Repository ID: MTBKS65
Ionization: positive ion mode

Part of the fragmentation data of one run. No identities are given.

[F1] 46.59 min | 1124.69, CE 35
(1106.62; 25)
(1105.66; 9)
(1096.67; 4)
(1067.59; 3)
(1066.64; 100)
(1065.64; 44)
(1038.67; 4)
(995.57; 6)
(994.60; 3)

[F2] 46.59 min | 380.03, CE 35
(311.94; 100)

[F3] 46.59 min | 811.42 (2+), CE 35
(1223.44; 3)
(1222.52; 9)
(1221.52; 3)
(1166.55; 6)
(1165.54; 16)
(1164.53; 11)
(1066.59; 6)
(1065.51; 4)
(995.50; 3)
(802.05; 4)
(794.15; 5)
(793.28; 5)
(788.63; 19)
(787.78; 3)
(780.49; 2)
(737.64; 25)
(736.77; 100)
(728.91; 2)
(728.15; 4)
(723.54; 6)
(722.72; 11)
(681.04; 13)
(680.14; 44)
(672.00; 2)
(666.66; 12)
(665.97; 5)
(658.05; 2)
(308.29; 3)

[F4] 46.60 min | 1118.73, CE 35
(1101.79; 14)
(1091.76; 87)
(1090.67; 20)
(1089.39; 50)
(1075.59; 27)
(1008.51; 100)
(1007.54; 23)
(1005.56; 21)
(991.36; 26)
(970.67; 21)
(969.47; 20)
(962.65; 61)
(958.82; 29)
(948.87; 14)
(946.81; 31)
(834.70; 28)
(833.72; 11)
(779.52; 15)
(778.59; 20)
(762.89; 12)
(753.39; 49)
(749.83; 24)
(668.38; 15)
(655.34; 26)
(650.64; 21)
(588.67; 24)
(555.48; 21)
(501.43; 13)

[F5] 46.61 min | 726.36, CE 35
(708.37; 21)
(707.35; 57)
(689.14; 9)
(665.42; 13)
(648.45; 14)
(628.51; 15)
(627.47; 75)
(614.58; 12)
(613.36; 14)
(612.44; 9)
(609.37; 100)
(608.37; 79)
(600.72; 7)
(595.89; 6)
(589.24; 8)
(588.63; 6)
(585.21; 7)
(583.51; 5)
(579.65; 6)
(568.84; 6)
(540.36; 6)
(482.15; 9)
(469.56; 6)
(459.55; 6)
(349.23; 8)
(311.38; 8)
(307.61; 8)
(269.14; 4)

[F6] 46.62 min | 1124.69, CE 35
(1106.67; 23)
(1105.70; 16)
(1096.64; 3)
(1095.61; 3)
(1066.64; 100)
(1065.64; 75)
(1038.54; 4)
(1037.53; 2)
(995.59; 7)
(994.59; 5)
(864.47; 3)
(863.39; 2)

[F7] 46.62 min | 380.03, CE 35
(311.92; 100)

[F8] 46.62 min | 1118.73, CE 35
(1101.72; 37)
(1100.99; 19)
(1091.65; 100)
(1090.73; 33)
(1089.95; 17)
(1047.98; 11)
(1031.60; 18)
(1023.55; 15)
(1008.45; 48)
(1001.65; 11)
(1000.67; 6)
(994.80; 10)
(980.82; 11)
(971.85; 17)
(964.62; 7)
(962.92; 8)
(952.81; 16)
(947.81; 6)
(877.27; 18)
(862.35; 8)
(849.71; 9)
(781.60; 6)
(764.20; 12)
(736.53; 19)
(722.59; 12)
(693.51; 9)
(547.61; 13)
(471.02; 17)

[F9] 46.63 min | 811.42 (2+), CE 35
(1222.61; 7)
(1221.57; 7)
(1166.56; 4)
(1165.58; 14)
(1164.50; 23)
(1066.50; 6)
(1065.57; 10)
(995.49; 3)
(994.40; 6)
(801.59; 7)
(794.05; 6)
(793.31; 9)
(788.60; 15)
(787.87; 13)
(737.94; 4)
(737.03; 100)
(736.32; 67)
(728.36; 4)
(727.64; 5)
(723.47; 4)
(722.73; 18)
(681.55; 4)
(680.50; 42)
(679.86; 30)
(667.12; 3)
(666.41; 8)
(665.81; 8)
(308.19; 3)

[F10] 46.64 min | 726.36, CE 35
(708.56; 9)
(707.65; 36)
(690.29; 7)
(675.50; 8)
(657.37; 3)
(640.47; 6)
(628.39; 9)
(627.39; 63)
(614.63; 11)
(613.40; 13)
(612.30; 7)
(609.33; 100)
(608.44; 72)
(607.80; 26)
(585.20; 5)
(552.23; 5)
(501.41; 5)
(488.29; 3)
(480.99; 5)
(451.50; 4)
(443.27; 10)
(441.72; 8)
(427.13; 5)
(409.16; 6)
(300.18; 8)
(284.25; 5)
(271.26; 3)
(238.23; 5)

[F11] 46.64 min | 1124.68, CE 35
(1106.69; 23)
(1105.79; 15)
(1096.76; 3)
(1095.66; 2)
(1066.65; 100)
(1065.70; 60)
(1038.69; 4)
(1037.71; 2)
(995.69; 5)
(994.71; 5)
(864.48; 2)

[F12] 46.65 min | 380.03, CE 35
(311.92; 100)

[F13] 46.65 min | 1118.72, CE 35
(1101.50; 12)
(1091.73; 100)
(1090.01; 41)
(1088.89; 23)
(1075.83; 42)
(1061.73; 30)
(1058.82; 20)
(1020.65; 9)
(1009.03; 48)
(1007.72; 48)
(1004.43; 14)
(990.31; 44)
(962.80; 41)
(948.65; 17)
(906.42; 12)
(895.62; 28)
(875.64; 33)
(849.31; 32)
(833.35; 22)
(816.47; 8)
(763.68; 39)
(722.68; 34)
(707.36; 9)
(680.86; 14)
(668.43; 13)
(652.49; 12)
(650.80; 14)
(619.47; 41)

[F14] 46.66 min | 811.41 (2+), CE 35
(1223.68; 2)
(1222.47; 7)
(1221.60; 6)
(1166.64; 4)
(1165.54; 15)
(1164.49; 11)
(1066.53; 5)
(1065.53; 5)
(995.52; 3)
(994.36; 3)
(801.64; 4)
(794.06; 5)
(793.28; 5)
(788.91; 6)
(788.14; 19)
(737.46; 26)
(736.67; 100)
(728.20; 3)
(723.58; 3)
(722.62; 15)
(681.00; 12)
(680.13; 53)
(666.52; 9)
(665.82; 5)
(456.24; 3)
(308.31; 2)

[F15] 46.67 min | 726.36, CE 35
(707.66; 8)
(698.46; 10)
(682.82; 4)
(675.24; 5)
(628.38; 50)
(627.43; 70)
(626.81; 16)
(614.48; 20)
(613.41; 12)
(612.52; 13)
(609.38; 100)
(608.37; 56)
(605.56; 4)
(589.65; 12)
(571.20; 4)
(533.31; 4)
(485.27; 5)
(432.48; 4)
(419.40; 5)
(416.21; 5)
(405.52; 4)
(390.94; 4)
(383.74; 6)
(363.21; 5)
(357.24; 4)
(349.48; 4)
(310.31; 10)
(212.64; 7)

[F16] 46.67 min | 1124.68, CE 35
(1106.66; 22)
(1105.76; 8)
(1096.71; 3)
(1066.64; 100)
(1065.66; 32)
(1038.65; 4)
(995.57; 8)
(994.57; 3)

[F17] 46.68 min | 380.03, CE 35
(311.95; 100)

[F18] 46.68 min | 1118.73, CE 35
(1100.78; 21)
(1091.78; 69)
(1091.06; 23)
(1089.57; 19)
(1076.00; 51)
(1061.95; 37)
(1008.61; 100)
(1005.63; 9)
(993.64; 12)
(992.88; 18)
(962.39; 17)
(961.73; 14)
(948.76; 29)
(908.66; 14)
(880.80; 17)
(877.29; 16)
(876.57; 15)
(863.68; 11)
(800.51; 15)
(776.52; 25)
(768.50; 18)
(671.42; 32)
(663.43; 15)
(654.47; 12)
(602.54; 11)
(588.64; 9)
(587.59; 9)
(559.39; 24)

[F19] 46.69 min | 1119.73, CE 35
(1102.72; 26)
(1092.63; 65)
(1091.74; 100)
(1089.59; 25)
(1076.71; 11)
(1075.91; 24)
(1073.56; 38)
(1061.47; 11)
(1033.62; 24)
(1008.87; 39)
(1007.98; 12)
(962.55; 21)
(930.60; 13)
(921.28; 13)
(912.78; 19)
(894.37; 16)
(864.54; 13)
(863.71; 14)
(860.69; 13)
(835.15; 17)
(768.63; 14)
(764.44; 12)
(753.92; 12)
(719.17; 15)
(668.65; 18)
(628.48; 15)
(490.72; 12)
(478.51; 14)

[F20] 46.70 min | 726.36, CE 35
(708.46; 6)
(707.63; 12)
(690.51; 6)
(650.11; 8)
(636.90; 8)
(631.61; 6)
(628.43; 24)
(627.39; 55)
(625.53; 10)
(621.28; 6)
(620.55; 7)
(614.60; 23)
(613.52; 44)
(609.32; 100)
(608.35; 84)
(585.57; 8)
(584.43; 7)
(579.51; 5)
(541.51; 6)
(525.36; 6)
(524.07; 5)
(485.31; 5)
(476.14; 7)
(467.45; 5)
(449.11; 13)
(365.33; 6)
(321.10; 11)
(295.35; 6)

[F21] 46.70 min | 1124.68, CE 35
(1106.66; 27)
(1105.68; 15)
(1096.70; 3)
(1095.73; 2)
(1067.64; 3)
(1066.68; 100)
(1065.80; 79)
(1038.61; 4)
(1037.65; 3)
(995.59; 8)
(994.57; 5)
(864.57; 3)
(863.61; 2)

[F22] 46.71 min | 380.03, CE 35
(311.93; 100)

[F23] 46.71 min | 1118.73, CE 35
(1101.51; 8)
(1091.49; 100)
(1090.70; 19)
(1089.82; 31)
(1049.40; 20)
(1029.32; 7)
(1013.44; 21)
(1004.93; 33)
(1000.58; 16)
(988.42; 23)
(971.95; 10)
(962.74; 11)
(949.36; 17)
(916.29; 23)
(900.39; 11)
(890.76; 13)
(877.58; 25)
(849.59; 10)
(798.51; 15)
(794.68; 7)
(779.68; 17)
(776.73; 7)
(749.47; 11)
(736.48; 10)
(722.78; 7)
(693.57; 13)
(631.31; 12)
(539.10; 8)

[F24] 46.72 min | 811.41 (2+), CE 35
(1222.56; 6)
(1221.53; 6)
(1166.62; 4)
(1165.55; 12)
(1164.50; 14)
(1066.58; 4)
(1065.47; 7)
(994.51; 3)
(801.93; 5)
(793.65; 10)
(788.92; 3)
(788.23; 18)
(737.62; 20)
(736.66; 100)
(727.82; 4)
(723.47; 3)
(722.63; 10)
(680.48; 31)
(679.86; 23)
(666.99; 3)
(666.19; 11)
(456.22; 2)
(308.14; 3)

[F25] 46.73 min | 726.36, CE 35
(709.30; 5)
(707.49; 8)
(706.88; 13)
(694.20; 9)
(690.47; 27)
(680.49; 4)
(676.73; 4)
(638.38; 5)
(628.26; 44)
(627.30; 100)
(623.76; 9)
(613.55; 33)
(609.40; 53)
(608.38; 29)
(595.48; 6)
(585.53; 8)
(571.53; 5)
(529.21; 5)
(524.40; 7)
(513.52; 10)
(501.22; 9)
(378.33; 8)
(364.01; 8)
(354.47; 8)
(351.06; 4)
(349.48; 5)
(345.38; 5)
(258.28; 5)

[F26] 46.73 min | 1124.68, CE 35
(1106.66; 24)
(1105.67; 22)
(1096.67; 4)
(1095.63; 4)
(1067.64; 2)
(1066.63; 94)
(1065.67; 100)
(1038.59; 3)
(1037.63; 4)
(995.69; 7)
(994.61; 8)
(863.54; 2)

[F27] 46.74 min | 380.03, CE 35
(312.05; 100)

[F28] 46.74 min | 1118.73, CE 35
(1118.94; 9)
(1091.73; 100)
(1089.76; 16)
(1075.42; 42)
(1061.74; 13)
(1036.31; 8)
(1008.48; 13)
(1006.23; 15)
(990.80; 10)
(985.38; 14)
(962.77; 9)
(947.78; 16)
(936.71; 11)
(910.39; 8)
(908.54; 9)
(893.57; 21)
(890.61; 13)
(877.69; 20)
(833.58; 10)
(825.94; 15)
(782.27; 11)
(763.62; 14)
(736.54; 38)
(732.89; 9)
(666.05; 8)
(606.34; 8)
(575.21; 9)
(457.09; 19)

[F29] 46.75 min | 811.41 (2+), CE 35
(1223.48; 2)
(1222.56; 8)
(1221.56; 6)
(1166.57; 4)
(1165.56; 16)
(1164.51; 10)
(1067.66; 2)
(1066.55; 6)
(1065.45; 4)
(995.40; 4)
(994.39; 4)
(801.77; 7)
(794.46; 4)
(793.64; 13)
(788.89; 7)
(788.27; 19)
(738.06; 4)
(737.43; 30)
(736.67; 100)
(736.02; 3)
(728.15; 8)
(723.55; 4)
(722.76; 18)
(680.90; 19)
(680.16; 52)
(666.54; 15)
(665.79; 6)
(308.30; 3)

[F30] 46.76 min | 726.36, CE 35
(708.60; 10)
(707.42; 25)
(696.36; 7)
(689.21; 4)
(667.63; 5)
(648.43; 6)
(628.43; 45)
(627.34; 49)
(625.44; 6)
(624.33; 4)
(622.37; 13)
(614.31; 9)
(613.42; 31)
(610.96; 4)
(609.21; 100)
(608.33; 72)
(597.68; 7)
(595.37; 4)
(585.84; 4)
(584.93; 16)
(559.73; 6)
(413.30; 4)
(391.24; 8)
(340.18; 4)
(337.43; 7)
(333.46; 7)
(283.56; 9)
(209.28; 12)

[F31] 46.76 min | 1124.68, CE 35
(1106.73; 20)
(1105.67; 21)
(1096.69; 3)
(1095.58; 4)
(1066.62; 79)
(1065.68; 100)
(1038.64; 4)
(1037.58; 3)
(995.62; 6)
(994.58; 8)
(863.61; 2)

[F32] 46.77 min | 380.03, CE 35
(311.95; 100)

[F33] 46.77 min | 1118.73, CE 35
(1091.62; 100)
(1090.87; 66)
(1082.44; 6)
(1008.36; 59)
(990.75; 26)
(987.55; 9)
(968.86; 35)
(962.86; 19)
(961.62; 23)
(948.59; 37)
(905.28; 16)
(877.61; 38)
(876.48; 14)
(847.81; 30)
(782.61; 4)
(775.90; 8)
(765.19; 3)
(736.35; 25)
(733.29; 33)
(654.19; 5)
(650.04; 35)
(643.48; 21)
(589.46; 5)
(588.55; 26)
(587.42; 8)
(456.43; 15)

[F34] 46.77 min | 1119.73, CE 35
(1102.00; 15)
(1101.26; 22)
(1092.58; 76)
(1091.40; 100)
(1089.82; 16)
(1075.61; 92)
(1024.88; 15)
(1008.70; 51)
(994.87; 61)
(990.78; 14)
(987.68; 14)
(962.64; 59)
(941.62; 15)
(910.67; 37)
(890.49; 13)
(887.35; 19)
(880.47; 18)
(877.73; 30)
(837.37; 25)
(835.34; 20)
(817.56; 19)
(784.50; 25)
(768.19; 30)
(655.49; 15)
(654.67; 66)
(617.76; 13)
(560.50; 15)
(375.52; 14)

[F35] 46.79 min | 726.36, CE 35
(709.38; 6)
(708.42; 12)
(707.53; 13)
(695.31; 5)
(693.33; 4)
(690.45; 5)
(689.85; 10)
(685.31; 6)
(681.63; 6)
(679.51; 19)
(628.45; 13)
(627.37; 100)
(614.57; 17)
(613.42; 14)
(609.23; 90)
(608.32; 63)
(596.81; 16)
(559.52; 8)
(553.20; 6)
(541.22; 11)
(529.64; 8)
(469.10; 6)
(451.11; 6)
(438.80; 6)
(413.21; 9)
(334.41; 5)
(276.06; 5)
(263.15; 5)

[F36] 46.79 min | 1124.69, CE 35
(1106.67; 26)
(1105.75; 12)
(1096.66; 4)
(1066.62; 100)
(1065.62; 51)
(1038.70; 4)
(995.58; 7)
(994.56; 4)
(864.42; 2)

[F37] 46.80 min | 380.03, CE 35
(311.97; 100)

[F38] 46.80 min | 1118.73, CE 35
(1091.71; 100)
(1090.63; 94)
(1089.89; 48)
(1075.51; 94)
(1074.71; 28)
(1060.73; 78)
(1008.29; 52)
(1004.81; 48)
(987.73; 34)
(980.68; 27)
(974.52; 51)
(962.86; 92)
(920.73; 43)
(910.31; 22)
(909.67; 48)
(877.36; 82)
(865.65; 73)
(863.28; 41)
(762.99; 31)
(682.77; 62)
(668.41; 64)
(625.39; 32)
(619.42; 42)
(598.61; 73)
(588.44; 76)
(507.43; 25)
(461.61; 78)
(459.30; 30)

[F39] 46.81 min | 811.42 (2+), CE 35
(1223.61; 2)
(1222.55; 7)
(1221.59; 4)
(1166.58; 4)
(1165.52; 10)
(1164.55; 16)
(1066.52; 5)
(1065.39; 7)
(995.47; 2)
(994.45; 2)
(801.75; 6)
(793.66; 7)
(792.88; 3)
(789.00; 3)
(788.17; 18)
(737.53; 23)
(736.64; 100)
(727.82; 3)
(723.57; 4)
(722.74; 11)
(680.56; 35)
(679.79; 18)
(666.12; 12)
(538.33; 2)
(456.26; 3)
(308.28; 2)

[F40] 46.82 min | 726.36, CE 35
(709.26; 7)
(708.61; 5)
(707.29; 20)
(698.39; 11)
(689.12; 7)
(656.18; 10)
(628.68; 44)
(627.40; 78)
(612.67; 5)
(609.27; 73)
(608.24; 100)
(587.44; 5)
(585.33; 8)
(529.27; 5)
(525.33; 12)
(521.44; 6)
(513.31; 7)
(484.11; 11)
(475.23; 9)
(465.20; 5)
(463.55; 6)
(451.03; 8)
(445.20; 5)
(411.44; 5)
(327.29; 5)
(309.37; 5)
(291.24; 6)
(268.95; 8)

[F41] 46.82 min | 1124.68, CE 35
(1106.68; 25)
(1105.67; 24)
(1096.73; 4)
(1095.61; 4)
(1066.64; 100)
(1065.66; 97)
(1038.63; 4)
(1037.60; 3)
(995.63; 7)
(994.61; 8)
(898.52; 2)
(863.64; 3)

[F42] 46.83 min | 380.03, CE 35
(311.97; 100)

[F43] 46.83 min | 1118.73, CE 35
(1100.76; 30)
(1091.64; 100)
(1075.82; 22)
(1045.05; 55)
(1034.36; 32)
(1013.65; 52)
(1008.45; 7)
(1007.59; 14)
(994.26; 13)
(990.56; 15)
(985.57; 14)
(977.59; 60)
(961.71; 19)
(948.86; 29)
(938.88; 29)
(914.84; 7)
(910.65; 54)
(903.61; 28)
(877.92; 30)
(876.61; 10)
(862.00; 7)
(722.72; 25)
(689.40; 29)
(586.47; 15)

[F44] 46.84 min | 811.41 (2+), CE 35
(1223.60; 3)
(1222.65; 6)
(1221.68; 8)
(1166.66; 4)
(1165.54; 14)
(1164.54; 16)
(1066.52; 5)
(1065.48; 8)
(994.46; 4)
(802.24; 4)
(801.59; 4)
(794.03; 6)
(793.29; 8)
(788.95; 7)
(788.17; 19)
(780.63; 2)
(737.47; 23)
(736.63; 100)
(728.65; 2)
(727.82; 5)
(722.65; 13)
(681.47; 2)
(680.51; 35)
(679.85; 26)
(671.66; 3)
(666.86; 3)
(666.11; 13)
(308.29; 3)

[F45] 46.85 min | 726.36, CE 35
(708.51; 20)
(707.59; 40)
(699.38; 7)
(694.29; 14)
(693.31; 7)
(689.38; 7)
(679.39; 13)
(666.35; 11)
(628.40; 38)
(627.35; 95)
(614.49; 6)
(613.44; 25)
(611.49; 21)
(609.30; 94)
(608.40; 100)
(595.46; 8)
(591.18; 5)
(585.43; 11)
(556.49; 7)
(531.52; 7)
(501.41; 14)
(497.30; 8)
(485.26; 12)
(432.34; 7)
(403.10; 9)
(398.35; 6)
(293.15; 9)
(231.08; 6)

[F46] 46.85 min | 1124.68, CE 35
(1106.66; 26)
(1105.70; 18)
(1096.64; 4)
(1095.63; 3)
(1066.64; 100)
(1065.71; 83)
(1038.68; 4)
(1037.79; 3)
(995.58; 7)
(994.53; 6)
(863.52; 3)

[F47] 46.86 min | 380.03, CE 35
(311.91; 100)

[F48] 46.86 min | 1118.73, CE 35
(1101.55; 19)
(1100.81; 11)
(1091.66; 100)
(1073.02; 20)
(1061.62; 18)
(1058.95; 10)
(1043.19; 18)
(994.40; 14)
(986.98; 20)
(962.57; 11)
(955.81; 24)
(943.83; 28)
(931.03; 14)
(890.99; 9)
(877.65; 49)
(866.39; 8)
(852.64; 19)
(838.58; 17)
(828.56; 36)
(822.73; 14)
(779.82; 10)
(760.80; 15)
(752.61; 10)
(749.50; 16)
(736.51; 25)
(721.92; 11)
(719.59; 20)
(610.66; 18)

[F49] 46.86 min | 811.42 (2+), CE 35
(1222.47; 9)
(1221.56; 10)
(1166.66; 5)
(1165.55; 16)
(1164.51; 18)
(1067.56; 2)
(1066.52; 6)
(1065.44; 9)
(995.34; 4)
(994.46; 5)
(801.75; 7)
(794.50; 3)
(793.56; 12)
(788.86; 8)
(788.14; 20)
(738.05; 3)
(737.02; 100)
(736.36; 61)
(727.48; 5)
(723.59; 5)
(722.71; 21)
(680.97; 16)
(680.13; 77)
(666.44; 13)
(665.82; 9)
(626.38; 2)
(538.31; 2)
(308.12; 3)

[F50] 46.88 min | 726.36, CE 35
(708.16; 11)
(706.81; 8)
(699.53; 5)
(693.82; 10)
(628.45; 23)
(627.36; 67)
(614.48; 10)
(613.58; 25)
(612.60; 4)
(610.51; 5)
(609.40; 100)
(608.27; 58)
(607.16; 9)
(588.57; 6)
(587.91; 9)
(585.28; 6)
(543.20; 3)
(529.51; 13)
(511.44; 13)
(457.33; 15)
(436.30; 4)
(431.37; 5)
(389.16; 6)
(376.45; 4)
(349.13; 3)
(293.23; 9)
(274.43; 5)
(265.06; 5)

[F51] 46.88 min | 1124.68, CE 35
(1106.65; 22)
(1105.71; 19)
(1096.71; 3)
(1095.84; 3)
(1066.63; 100)
(1065.61; 72)
(1038.66; 4)
(1037.77; 3)
(995.67; 5)
(994.64; 6)
(899.63; 2)
(864.54; 2)
